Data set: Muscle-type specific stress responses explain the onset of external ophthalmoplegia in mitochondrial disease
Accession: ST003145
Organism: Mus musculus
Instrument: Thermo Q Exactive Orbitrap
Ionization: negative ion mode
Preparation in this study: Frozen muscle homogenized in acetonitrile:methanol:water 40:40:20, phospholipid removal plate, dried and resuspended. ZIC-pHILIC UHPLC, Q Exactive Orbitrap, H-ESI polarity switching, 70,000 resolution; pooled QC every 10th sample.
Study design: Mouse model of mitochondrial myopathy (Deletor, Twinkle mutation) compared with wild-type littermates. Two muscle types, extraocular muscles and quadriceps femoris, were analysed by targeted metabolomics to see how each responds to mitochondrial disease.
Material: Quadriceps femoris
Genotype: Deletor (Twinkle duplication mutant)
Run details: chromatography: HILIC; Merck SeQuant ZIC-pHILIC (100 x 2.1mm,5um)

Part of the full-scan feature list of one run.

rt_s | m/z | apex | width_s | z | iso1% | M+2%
596 | 668.059 | 3.4e6 | 9 | 1 | 19 | 28
596 | 124.045 | 2.8e6 | 10 | - | - | -
596 | 61.005 | 2.6e6 | 5 | - | - | -
596 | 124.002 | 2.2e6 | 14 | - | - | -
596 | 55.452 | 2.6e5 | 10 | - | - | -
597 | 83.495 | 4.4e6 | 16 | - | - | -
597 | 93.973 | 3.6e6 | 15 | - | - | -
597 | 125.005 | 3.0e6 | 17 | - | - | -
597 | 123.000 | 8.7e5 | 15 | - | - | -
598 | 125.007 | 7.1e6 | 16 | - | - | -
598 | 79.957 | 6.4e6 | 10 | - | - | -
598 | 125.963 | 3.6e6 | 15 | - | - | -
598 | 130.051 | 5.3e5 | 17 | - | - | -
598 | 81.953 | 4.7e5 | 16 | - | - | -
599 | 630.124 | 6.2e6 | 6 | 1 | 21 | 21
599 | 755.141 | 2.8e6 | 7 | 1 | 21 | 22
599 | 250.020 | 8.2e5 | 15 | - | - | -
599 | 683.668 | 5.2e5 | 22 | - | - | -
599 | 471.071 | 3.9e5 | 7 | - | - | -
600 | 123.970 | 3.3e6 | 14 | - | - | -
600 | 761.196 | 2.0e6 | 7 | - | - | -
600 | 56.125 | 3.5e5 | 5 | - | - | -
602 | 636.179 | 5.5e6 | 9 | 1 | 20 | 13
602 | 124.013 | 3.7e6 | 5 | - | - | -
602 | 380.092 | 2.8e6 | 9 | - | - | -
602 | 124.015 | 1.3e6 | 13 | - | - | -
602 | 346.056 | 9.6e5 | 12 | - | - | -
602 | 124.016 | 8.7e5 | 9 | - | - | -
602 | 125.014 | 6.8e5 | 23 | - | - | -
602 | 59.025 | 6.7e5 | 15 | - | - | -
602 | 111.948 | 6.2e5 | 12 | - | - | -
602 | 59.985 | 4.0e5 | 21 | - | - | -
602 | 56.797 | 2.5e5 | 8 | - | - | -
603 | 304.071 | 3.0e6 | 22 | 1 | 15 | -
603 | 165.020 | 9.7e5 | 13 | - | - | -
603 | 90.045 | 5.6e5 | 14 | - | - | -
603 | 257.073 | 3.7e5 | 10 | - | - | -
604 | 112.052 | 5.4e6 | 5 | - | - | -
604 | 767.250 | 1.6e6 | 9 | - | - | -
604 | 88.062 | 8.3e5 | 12 | - | - | -
604 | 88.018 | 7.2e5 | 13 | - | - | -
605 | 642.233 | 1.8e6 | 9 | 1 | 29 | -
606 | 255.077 | 7.7e6 | 10 | 1 | 7 | -
606 | 648.288 | 2.9e6 | 8 | 1 | 22 | -
606 | 773.305 | 2.4e6 | 9 | 1 | 29 | -
607 | 392.202 | 8.1e6 | 8 | 1 | 15 | -
607 | 779.360 | 3.7e6 | 7 | 1 | 26 | -
607 | 517.216 | 3.3e6 | 9 | 1 | 21 | -
607 | 523.271 | 2.1e6 | 7 | - | - | -
607 | 654.342 | 1.9e6 | 8 | 1 | 36 | -
607 | 131.059 | 1.4e6 | 13 | - | - | -
607 | 785.415 | 7.9e5 | 7 | - | - | -
607 | 89.038 | 6.0e5 | 14 | - | - | -
609 | 174.017 | 6.2e5 | 12 | - | - | -
609 | 130.022 | 5.5e5 | 12 | - | - | -
609 | 85.030 | 4.2e5 | 9 | - | - | -
610 | 119.035 | 5.8e5 | 23 | - | - | -
610 | 129.056 | 4.7e5 | 20 | - | - | -
611 | 310.126 | 4.1e6 | 9 | 1 | 12 | -
611 | 175.025 | 2.2e6 | 9 | - | - | -
611 | 407.201 | 2.0e6 | 7 | - | - | -
611 | 127.051 | 1.5e6 | 6 | - | - | -
611 | 71.014 | 9.4e5 | 22 | - | - | -
611 | 101.061 | 4.6e5 | 31 | - | - | -
611 | 118.051 | 2.6e5 | 6 | - | - | -
612 | 276.131 | 1.9e6 | 7 | - | - | -
612 | 179.056 | 1.1e6 | 20 | - | - | -
612 | 669.341 | 6.4e5 | 5 | - | - | -
612 | 693.234 | 6.3e5 | 6 | - | - | -
613 | 431.092 | 4.5e6 | 8 | 1 | 15 | -
613 | 127.051 | 3.0e6 | 7 | - | - | -
613 | 325.126 | 1.9e6 | 6 | - | - | -
613 | 568.217 | 1.0e6 | 6 | - | - | -
613 | 108.013 | 8.9e5 | 9 | - | - | -
613 | 270.077 | 7.9e5 | 9 | - | - | -
613 | 80.965 | 6.4e5 | 59 | - | - | -
613 | 153.533 | 2.9e5 | 8 | - | - | -
613 | 125.036 | 2.4e5 | 9 | - | - | -
614 | 128.036 | 1.8e6 | 8 | - | - | -
614 | 101.025 | 8.5e5 | 37 | - | - | -
614 | 146.059 | 6.3e5 | 8 | - | - | -
614 | 291.131 | 6.3e5 | 5 | - | - | -
614 | 113.025 | 4.7e5 | 20 | - | - | -
616 | 60.980 | 6.9e6 | 6 | - | - | -
616 | 152.535 | 4.1e6 | 10 | - | - | -
616 | 131.046 | 3.8e6 | 5 | - | - | -
616 | 613.163 | 1.4e6 | 6 | - | - | -
616 | 272.089 | 5.8e5 | 10 | - | - | -
616 | 143.108 | 3.2e5 | 12 | - | - | -
617 | 115.040 | 3.0e5 | 6 | - | - | -
618 | 324.094 | 9.4e5 | 8 | - | - | -
618 | 103.015 | 3.9e5 | 39 | - | - | -
619 | 131.046 | 4.5e6 | 6 | - | - | -
619 | 131.001 | 1.3e6 | 7 | - | - | -
619 | 188.057 | 8.1e5 | 10 | - | - | -
619 | 231.062 | 5.6e5 | 6 | - | - | -
619 | 113.036 | 3.4e5 | 6 | - | - | -
620 | 59.014 | 2.8e6 | 23 | - | - | -
620 | 263.009 | 1.4e6 | 7 | - | - | -
620 | 195.051 | 1.3e6 | 13 | - | - | -
